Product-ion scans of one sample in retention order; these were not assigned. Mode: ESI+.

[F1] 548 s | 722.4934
mz,intensity
689.664,14
685.430,23
665.460,21
664.458,65
663.452,87
663.357,18
608.381,24
607.382,60
607.290,13
552.333,32
551.325,100
496.262,21
496.191,19
495.261,63
440.210,25
439.198,49
402.055,13
383.141,34
364.175,12
327.083,24
327.059,28
308.113,13

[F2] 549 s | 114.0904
mz,intensity
114.088,100
97.065,21

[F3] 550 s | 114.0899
mz,intensity
114.247,4
114.091,100
114.032,11

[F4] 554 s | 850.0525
mz,intensity
850.049,56
809.029,17
808.982,18
808.004,100
694.022,8
675.983,11
675.918,6
662.820,8
592.030,11
563.977,7
441.991,6
431.951,7
411.948,7
390.939,8
371.100,19
356.073,10
355.059,11
346.016,9
299.053,11
248.905,9
248.885,11
227.003,6

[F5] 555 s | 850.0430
mz,intensity
850.040,38
809.986,9
809.008,27
808.000,100
807.869,5
675.986,9
583.983,5
583.941,7
563.962,11
543.959,8
462.024,6
372.092,5
371.102,6
357.066,7
355.068,9
299.913,9
285.013,5
274.947,6
258.963,6
256.974,5
241.941,6
233.170,11

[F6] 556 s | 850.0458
mz,intensity
850.035,56
809.982,8
809.003,14
808.001,100
775.070,7
760.727,7
676.987,7
675.956,11
635.964,6
563.959,12
395.259,11
380.913,7
374.087,7
371.109,8
371.081,9
359.942,6
355.061,7
318.879,6
299.923,8
279.954,7
273.147,7
175.133,6

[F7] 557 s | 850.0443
mz,intensity
850.047,68
809.050,10
809.006,21
808.001,100
807.895,8
807.828,8
787.978,7
695.931,7
675.995,7
675.776,6
655.966,5
564.937,6
359.035,6
355.063,7
348.972,6
340.927,6
338.915,6
328.962,7
302.923,7
299.921,14
254.971,6
117.089,8

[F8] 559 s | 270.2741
mz,intensity
270.276,100
251.170,10
211.142,7
200.197,8
164.041,8

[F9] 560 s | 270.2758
mz,intensity
270.272,100
238.179,13
213.118,5
211.140,9
190.003,6
185.044,14
173.162,14

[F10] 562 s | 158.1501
mz,intensity
158.154,100
102.091,14
97.063,13

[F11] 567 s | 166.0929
mz,intensity
166.097,100
124.082,9
120.078,27

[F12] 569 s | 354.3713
mz,intensity
354.367,100
336.356,8
333.036,7
331.291,4
325.072,4
295.141,6
289.135,4
276.255,5
267.988,4
197.128,4
189.117,3
174.153,5

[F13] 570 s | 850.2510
mz,intensity
808.001,98
446.123,18
445.118,36
431.083,18
373.093,23
372.102,22
371.096,100
361.029,36
359.020,23
358.991,18
357.070,24
356.075,48
355.066,88
354.981,14
300.054,14
299.056,52
297.074,23
285.004,31
283.015,13
281.047,14
266.993,17
223.075,16

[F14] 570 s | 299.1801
mz,intensity
299.181,100
297.102,19
248.020,13
236.232,18
155.145,15
143.071,13

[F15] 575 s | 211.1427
mz,intensity
211.140,100
189.963,2
184.145,7
183.137,6
182.149,7
168.040,7

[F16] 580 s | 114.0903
mz,intensity
114.092,100
114.045,16

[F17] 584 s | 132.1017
mz,intensity
132.098,100
121.965,17
116.960,14
86.096,23

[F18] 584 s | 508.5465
mz,intensity
508.544,100
506.997,11
506.420,7
505.828,6
505.338,7
448.958,5
306.220,5
300.354,3
284.286,7
282.280,4
273.013,6
270.299,5
265.179,8
256.260,7
255.217,6
254.290,7
237.094,8
233.111,6
233.084,8
147.114,6
141.166,11

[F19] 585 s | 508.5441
mz,intensity
508.546,100
497.019,6
461.443,8
310.307,16
300.320,8
299.306,9
289.863,10
284.289,10
282.273,36
281.302,10
271.273,8
260.109,6
254.250,44
253.255,13
239.061,7
226.215,12
186.183,11

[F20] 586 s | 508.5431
mz,intensity
508.543,100
506.514,4
493.894,2
465.976,3
284.296,7
284.260,3
283.923,2
282.273,9
268.835,5
257.071,4
256.263,4
255.059,3
254.248,5
254.223,3
253.262,3
245.081,4
226.203,4
211.138,4
197.129,6
167.068,5
154.085,6
109.091,4

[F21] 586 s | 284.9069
mz,intensity
283.180,15
283.119,19
282.245,18
280.910,12
279.905,100
277.903,16
263.887,13
262.881,14
261.895,62
256.889,22
249.068,17
233.892,21
230.889,12
230.862,17
228.902,15
222.875,11
217.052,27
210.875,25
202.868,13
132.954,14
126.970,19
116.066,9

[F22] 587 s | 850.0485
mz,intensity
809.998,17
809.009,26
808.885,12
807.995,100
807.882,23
675.966,12
655.982,10
541.948,9
505.111,10
503.120,14
430.711,9
391.935,14
299.932,9
299.049,12
297.917,9
277.211,11
267.006,13
247.894,8
227.926,13
225.935,9
225.905,11
192.002,11

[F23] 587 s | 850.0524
mz,intensity
850.048,60
808.999,19
808.798,9
808.006,100
747.376,8
678.984,9
676.993,8
675.912,9
563.960,11
483.974,8
449.970,11
445.120,8
432.942,10
373.091,11
359.945,10
325.300,8
300.974,8
284.981,8
243.110,11
227.935,8
225.932,9
97.108,10

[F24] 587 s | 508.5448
mz,intensity
508.544,100
506.535,4
506.500,3
504.001,2
492.470,3
449.417,4
446.119,2
369.305,4
340.352,4
319.076,3
284.285,2
284.172,4
282.280,9
272.224,4
265.181,3
256.262,14
253.253,4
226.215,4
218.026,5
195.091,6
181.121,4

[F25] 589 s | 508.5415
mz,intensity
508.541,100
506.862,2
506.285,3
489.498,3
472.461,3
470.345,3
448.870,4
437.213,1
403.144,2
296.900,5
282.277,6
266.200,5
265.192,3
256.257,7
243.235,9
211.154,5
167.085,4
162.076,5
148.060,4
113.133,6
113.118,4
99.105,4

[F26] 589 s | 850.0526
mz,intensity
850.050,79
807.989,100
807.889,13
807.825,14
677.000,12
675.990,30
675.949,13
527.053,16
521.958,18
430.074,13
423.173,12
339.947,15
320.924,18
279.952,14
245.929,16
227.927,18
223.062,16
190.978,18
190.897,13
171.017,12
166.077,16
101.097,16

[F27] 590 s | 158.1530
mz,intensity
158.151,100
135.966,11
117.957,8
102.090,22

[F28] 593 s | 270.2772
mz,intensity
270.275,100
111.080,7

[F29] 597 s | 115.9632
mz,intensity
115.962,100
102.960,11
97.934,4

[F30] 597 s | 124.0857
mz,intensity
124.084,100
120.979,4
119.999,4
116.989,3
116.967,14
115.964,57
115.943,17
114.960,4
113.967,7
99.950,5
98.962,4

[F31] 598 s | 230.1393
mz,intensity
230.137,100
211.919,6
210.918,8
207.006,5
190.098,6
188.979,12
188.916,8
187.980,12
187.958,8
184.975,7
165.873,8
164.968,9
129.101,8
116.003,12
84.958,10

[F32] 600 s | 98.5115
mz,intensity
97.005,20
96.007,48
90.944,52
89.964,43
88.002,100
87.005,96

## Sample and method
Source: Staphylococcus simulans
Mass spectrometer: maXis
Preparation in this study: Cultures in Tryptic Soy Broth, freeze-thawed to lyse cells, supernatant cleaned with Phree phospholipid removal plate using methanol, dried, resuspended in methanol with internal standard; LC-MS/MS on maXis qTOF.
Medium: Tryptic Soy Broth
Setting: healthy human skin isolate
Material: bacterial culture supernatant extract
Extract: methanol
Data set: Staphylococcus healthy skin isolates
